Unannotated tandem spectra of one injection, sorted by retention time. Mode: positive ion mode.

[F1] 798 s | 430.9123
226.9511  100
158.9620  29
80.9472  21
362.9240  16
196.8621  15
134.9973  14
429.3186  14
132.9856  12
199.0163  12
260.9429  10
429.2082  10
216.9149  10
226.8953  10
314.9882  10

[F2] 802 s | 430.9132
158.9633  100
226.9464  63
198.8607  41
190.0181  34
80.9476  23
294.9401  19
320.8601  16
82.9452  14
319.0435  14
264.8543  13
428.2797  13
193.9919  12
342.9456  11
313.9416  11

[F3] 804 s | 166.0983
166.0969  100
124.0851  42
125.0711  13
80.9470  10
149.0786  9
123.0420  7
82.9458  7
84.0825  7
121.9732  7
123.0892  7
139.1003  5

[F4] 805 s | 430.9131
226.9519  100
90.9757  34
158.9629  27
429.2894  18
80.9497  15
383.2333  12
362.8034  12
428.3028  12
162.9914  11
196.8686  11
324.8753  10
140.0629  10
266.0229  10
364.9784  10

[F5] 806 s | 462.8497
226.9516  100
90.9763  21
294.9432  16
158.9644  14
424.2644  12
206.8854  12
135.0071  11
460.7881  11
349.1959  10
372.9152  10
270.9784  9
326.9199  8
334.9510  8
159.9708  8

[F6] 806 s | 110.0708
110.0737  100
106.0175  44
97.0088  26
98.9470  19

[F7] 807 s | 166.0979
166.0993  100
124.0860  30
125.0835  17
148.0821  10
123.0938  9
81.0404  7
107.0613  7
126.1029  6
149.0780  6
123.0769  5
137.1011  5
84.0585  5
124.8410  3

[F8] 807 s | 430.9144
226.9539  100
158.9626  47
429.3200  17
90.9792  17
80.9483  13
316.8759  12
429.2192  11
252.8870  10
135.0034  9
294.8625  9
282.9734  8
355.1368  8
107.9659  8
206.8986  8

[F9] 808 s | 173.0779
173.0768  100
157.0776  13
109.0661  12
113.0698  10

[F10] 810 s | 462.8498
226.9501  100
158.9632  65
90.9764  26
227.0043  14
294.8906  13
324.8934  12
344.0194  12
218.9146  11
196.8655  11
461.2459  10
249.0413  10
460.2282  10
460.2628  10
294.9429  10

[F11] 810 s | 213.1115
213.1112  100
173.0925  9
172.1113  7
195.1342  6
170.1880  5
141.1019  4

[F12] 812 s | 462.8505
158.9640  100
226.9507  96
90.9773  45
217.1157  18
392.8560  16
132.9834  16
461.3121  16
162.9993  15
205.0011  13
275.1082  13
414.7865  12
80.9453  12
295.8692  12
98.9189  10

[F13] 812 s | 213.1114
213.1130  100
200.8126  7
154.9359  6
143.9969  5
168.1741  5
173.0945  5

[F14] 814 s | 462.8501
226.9494  100
158.9633  41
135.0007  19
90.9754  19
423.0143  17
427.0678  15
256.9707  13
226.9038  13
170.0281  12
244.8460  12
292.9675  12
393.1795  12
423.9513  12
206.8827  10

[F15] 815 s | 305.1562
305.1564  100
80.9499  40
91.0512  33
212.2401  23
180.0146  23
179.0616  18
118.9715  17
238.9068  17
256.9157  15
213.0733  14
104.0102  14
217.1108  14
303.1357  14
218.9153  13

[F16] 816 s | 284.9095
216.9199  100
80.9472  45
245.0441  23
82.9433  22
218.9210  18
261.8961  18
279.8992  18
132.9924  15
280.9171  14
168.0392  14
249.9171  12
220.8647  11
216.0205  11
198.8643  10

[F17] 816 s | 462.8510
226.9494  100
158.9626  51
90.9769  29
107.9660  19
186.8481  15
270.9878  13
251.8309  13
80.9464  12
184.8914  12
282.1060  12
218.9240  11
226.0360  10
302.7991  10
328.0888  10

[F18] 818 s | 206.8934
80.9471  100
164.1042  16
149.1088  15
140.9855  14
152.1029  14
135.9639  13
90.9483  12
138.9080  12
190.0957  11
148.0790  10
160.9656  10
163.1165  10
90.9752  5

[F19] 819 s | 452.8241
216.9235  100
80.9478  42
90.9740  33
226.9505  25
336.0691  18
254.0650  14
107.9657  12
116.9888  11
147.0424  10
354.9696  10
148.0302  10
282.0094  10
327.8062  9
336.9914  9

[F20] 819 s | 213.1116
213.1123  100
87.0526  11
170.8934  11
152.0891  9
210.8449  5
172.0760  4

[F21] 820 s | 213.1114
213.1098  100
173.0915  10
146.0840  7

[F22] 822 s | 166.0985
166.0986  100
124.0867  21
125.0699  19
118.9523  10
121.0867  8
126.0781  7
151.0136  6
150.0869  6
148.0837  4

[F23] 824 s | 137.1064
137.1060  100
111.0934  8

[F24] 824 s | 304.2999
304.3021  100
212.2353  13
162.9904  11
220.8424  10
302.2856  10
222.9878  9
243.0533  9
272.2733  9
246.0987  8
125.9769  7
213.2405  7
284.8176  7
240.9884  7
91.0566  6

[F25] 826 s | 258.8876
90.9747  100
147.0100  15
143.9599  12
220.8763  12
193.9998  11
244.1823  10
101.0691  10
212.1059  10
257.1371  10
132.9817  9
228.0627  9
234.0868  9
107.9623  7
191.0044  7

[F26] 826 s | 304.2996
304.2960  100
166.9946  18
91.0566  17
190.0170  14
213.2308  14
293.8497  12
281.9106  11
138.8662  10
168.0368  9
184.8883  9
217.0782  9
170.0232  8
87.9765  7
101.0608  7

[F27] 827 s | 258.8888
90.9756  100
257.1388  14
190.8951  12
202.1250  11
227.0538  9
187.0872  7
257.1667  7
218.1698  7
145.0957  5

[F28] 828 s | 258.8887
90.9776  100
257.1808  23
257.1246  17
90.8986  16
104.0050  15
257.1465  14
219.1315  13
221.0973  13
212.0674  12
238.0023  11
230.1428  11

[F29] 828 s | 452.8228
216.9219  100
218.9187  36
226.9513  25
158.9689  21
90.9751  20
184.8873  18
80.9444  16
82.9438  14
147.1131  13
451.1963  12
213.0166  12
251.0387  11
262.9430  11
256.9579  10

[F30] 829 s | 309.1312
309.1291  100
107.9619  16
147.0159  14
240.8996  13
307.1830  13
122.0262  12
239.0721  12
125.9772  11
180.9671  11
175.0338  10
90.9764  10
82.9453  8
158.9586  8
205.8839  8

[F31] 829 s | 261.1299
261.1282  100
90.9750  19
135.0099  6
80.9469  5
219.9909  5
208.8872  5
226.0690  5
240.8656  5
245.0731  4
187.1296  4
158.9651  4
258.9435  3
194.0108  3
192.0229  3

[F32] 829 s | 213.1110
213.1139  100
198.1020  9
95.0838  7

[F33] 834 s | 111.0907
111.0919  100
97.0094  19

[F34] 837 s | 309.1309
309.1302  100
80.9461  30
82.9454  19
251.0021  14
190.0266  13
307.1119  12
179.1059  11
126.9664  11
284.9726  11
247.2426  10
162.9966  9
142.8981  8
223.8799  8
107.9629  8

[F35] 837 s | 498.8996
226.9493  100
362.9294  50
158.9646  43
90.9712  19
294.9354  19
428.9504  14
184.8858  14
163.0005  13
430.9068  12
433.0265  11
497.3123  11
292.9618  11
174.9467  10
82.9454  9

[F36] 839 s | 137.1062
137.1066  100
109.0801  12

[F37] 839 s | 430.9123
226.9504  100
428.3076  12
294.9354  11
162.9968  10
90.9739  10
226.8988  9
282.2031  8
428.2428  8
373.0422  7
186.9931  6
293.9510  6
429.3012  6
362.9193  5
230.0134  5

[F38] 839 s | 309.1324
90.9761  100
226.9475  90
307.1715  78
82.9429  76
242.9430  71
184.8766  68
264.1551  68
191.8977  66
269.8769  59
185.8920  56
212.1478  51
270.1570  51
102.8944  49
190.0166  46

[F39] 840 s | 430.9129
226.9483  100
158.9623  50
90.9745  17
261.0616  9
311.3093  9
294.9386  9
218.9223  7
80.9492  7
160.9686  7
216.9225  7
339.3244  7
182.8968  6
362.9248  6
365.9897  6

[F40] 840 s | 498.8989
226.9492  100
158.9640  65
430.9159  37
270.9727  23
294.9426  21
216.9240  20
318.8745  19
90.9783  18
362.9374  18
218.9173  18
154.1028  17
382.8861  17
266.8461  16
252.8719  16

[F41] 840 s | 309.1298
309.1324  100
80.9466  12
184.8892  11
82.9421  10
266.1006  8
90.9785  7
254.0154  7
172.9674  7
205.0307  6
244.0285  6
124.0845  6
287.9804  5
307.1529  4
244.8408  4

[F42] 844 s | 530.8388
226.9502  100
90.9750  30
362.9283  22
226.9197  14
270.9764  13
196.0737  11
294.9393  11
351.9213  11
210.8822  11
134.9788  9
113.9971  9
492.9492  9
128.9511  9
163.0015  9

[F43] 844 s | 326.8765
158.9635  100
90.9768  81
216.9154  26
190.9023  20
261.8941  18
158.9289  14
251.9122  13
279.9008  12
80.9465  11
245.8794  11
116.9967  11
233.8869  10
190.0432  9
186.1041  8

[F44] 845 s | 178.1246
178.1237  100
135.9220  12
157.0918  10
136.0921  9
138.1014  6
120.0511  5
148.0764  4
148.0937  4
90.9791  4

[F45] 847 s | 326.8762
90.9760  100
158.9622  51
281.9023  24
279.9089  18
261.9067  15
190.0176  15
135.0048  11
261.1383  11
233.9026  11
192.8704  10
221.8549  10
155.9833  9
196.8644  9
297.1756  8

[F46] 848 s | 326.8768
158.9641  100
90.9756  81
216.9234  49
261.8927  44
212.8744  16
80.9472  14
267.0503  14
210.8915  13
243.8830  12
279.8980  12
238.8810  11
274.9067  11
229.8955  10
184.9104  10

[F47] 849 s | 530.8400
226.9505  100
158.9628  14
362.9318  9
90.9761  9
268.9705  8
190.8982  7
226.9061  6
218.9199  6
282.1269  6
344.7633  6
294.9548  6
190.0184  5
255.9434  5
80.9462  5

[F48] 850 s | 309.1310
309.1306  100
243.9451  13
107.9697  9
252.0294  7
244.1529  7
90.9754  7
242.8474  7
82.9312  6
173.0783  6
138.9006  6
106.9491  4
224.0985  4
307.1615  3

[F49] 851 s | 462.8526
226.9505  100
90.9756  50
158.9633  17
216.9219  11
135.0047  10
224.0547  10
455.9910  8
108.0412  8
204.9208  7
270.9731  7
326.8720  7
328.9692  7
298.9557  7
138.0580  7

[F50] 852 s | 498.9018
158.9639  100
226.9507  51
90.9771  30
373.2360  16
430.9131  15
216.2421  12
158.9425  11
159.9723  11
246.1173  11
427.8420  11
334.8310  10
176.9763  10
161.1066  9
162.9087  9

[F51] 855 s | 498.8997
226.9517  100
158.9628  24
362.9291  20
294.9409  13
90.9757  10
363.9253  10
107.9691  8
250.0066  8
294.9768  8
270.9792  6
332.1345  6
479.0004  6
303.0812  6
318.9962  6

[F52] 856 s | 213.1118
213.1121  100
131.0627  9
198.0946  8
170.1926  6
127.0325  6
173.0975  5

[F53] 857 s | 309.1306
309.1323  100
242.8427  21
223.0938  17
185.0189  15
120.9920  14
191.9028  13
107.9643  12
228.1482  12
242.9214  12
252.0192  12
80.9511  11
96.9218  11
82.9450  10
307.0935  10

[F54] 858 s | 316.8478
80.9481  100
82.9450  14
315.1823  14
150.9296  14
184.8929  13
188.9059  9
189.1087  9
190.0190  9
212.0259  9
148.9258  7

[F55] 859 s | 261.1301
261.1310  100
218.1341  9
90.9793  8
239.9948  7
201.0986  6
133.0627  6
221.8668  6
181.0021  5
160.0805  5
244.1517  5
199.0681  4
227.0498  4
120.0013  4

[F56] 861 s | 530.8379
226.9529  100
158.9644  48
362.9294  19
162.9975  18
90.9761  17
326.9040  17
360.8590  14
294.9267  13
260.9416  12
496.8883  11
175.9579  10
404.9691  10
427.9081  10
262.9551  9

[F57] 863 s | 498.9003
226.9490  100
90.9773  38
158.9634  33
362.9187  30
162.9977  17
430.9126  13
216.9228  13
270.9722  12
430.8842  11
97.0969  11
348.7660  10
91.9787  9
217.9050  9
252.8768  9

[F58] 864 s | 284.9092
216.9211  100
218.9230  26
82.9425  24
80.9459  23
261.8999  19
90.9785  16
279.9052  15
283.1924  11
228.8999  10
122.1015  9
158.9629  9
261.8737  9
215.0744  8
243.0003  8

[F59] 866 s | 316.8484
80.9473  100
148.9341  40
190.8976  38
90.9783  29
82.9431  29
158.9648  27
315.1920  19
132.9761  18
271.8755  13
315.2196  13
261.1487  11
190.0580  11
273.9947  10
247.9782  9

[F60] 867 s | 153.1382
153.1389  100
111.0899  5

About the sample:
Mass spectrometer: maXis
Run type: pooled QC
Title: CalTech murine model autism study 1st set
